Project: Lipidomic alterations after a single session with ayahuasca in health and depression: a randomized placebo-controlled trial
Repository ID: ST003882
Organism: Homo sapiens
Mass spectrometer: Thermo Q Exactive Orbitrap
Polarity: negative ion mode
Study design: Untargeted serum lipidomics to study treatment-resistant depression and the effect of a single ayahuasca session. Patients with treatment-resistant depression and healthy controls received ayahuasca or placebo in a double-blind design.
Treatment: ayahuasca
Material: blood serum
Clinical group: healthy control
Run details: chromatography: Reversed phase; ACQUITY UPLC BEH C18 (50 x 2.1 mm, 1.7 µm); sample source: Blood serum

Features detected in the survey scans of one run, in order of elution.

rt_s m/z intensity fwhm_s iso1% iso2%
820 429.2490 2.4e5 6 - -
820 141.0623 1.6e5 14 - -
820 525.0185 1.1e5 6 - -
820 443.2290 9.6e4 6 - -
820 188.0103 1.5e5 8 - -
820 636.9753 1.4e5 7 - -
820 291.0074 1.3e5 7 - -
820 216.9699 1.1e5 8 - -
820 361.1868 1.0e5 9 - -
821 429.2126 1.9e5 10 - -
822 215.0099 3.6e5 21 - -
822 141.0120 2.3e5 7 - -
822 136.8629 3.4e5 15 - -
822 171.0274 2.1e5 5 - -
822 261.1341 8.9e4 7 - -
823 247.0135 3.0e5 9 - -
823 140.9727 1.8e5 13 - -
823 141.0263 9.9e4 9 - -
824 173.0817 2.9e5 7 - -
824 125.9001 2.8e5 9 - -
824 387.1661 9.8e4 4 - -
825 174.0017 3.4e5 6 - -
825 238.9891 1.3e5 5 - -
825 352.9170 4.2e5 6 - -
825 440.9373 1.8e5 3 - -
825 260.9537 1.5e5 3 - -
825 516.9226 1.1e5 5 - -
825 198.1134 8.7e4 13 - -
826 200.9450 4.9e5 7 - -
826 358.9345 3.2e5 4 - -
826 117.0193 3.1e5 8 - -
826 197.9631 2.4e5 7 - -
826 178.9505 2.0e5 5 - -
826 215.1652 1.0e5 10 - -
826 214.0251 8.4e4 10 - -
826 374.9080 8.4e4 5 - -
826 214.9879 8.3e4 3 - -
826 232.9977 7.4e4 3 - -
826 212.1289 7.4e4 7 - -
826 336.8592 7.3e4 4 - -
827 178.9631 3.3e5 5 - -
827 434.9193 2.4e5 5 - -
827 248.0796 9.7e4 5 - -
827 103.0401 9.6e4 6 - -
828 282.9482 1.6e5 7 - -
828 221.8002 1.3e5 6 - -
828 147.9629 1.2e5 13 - -
830 340.2027 8.2e4 8 - -
830 225.7955 7.3e4 11 - -
830 201.9968 7.3e4 6 - -
830 271.1914 7.2e4 9 - -
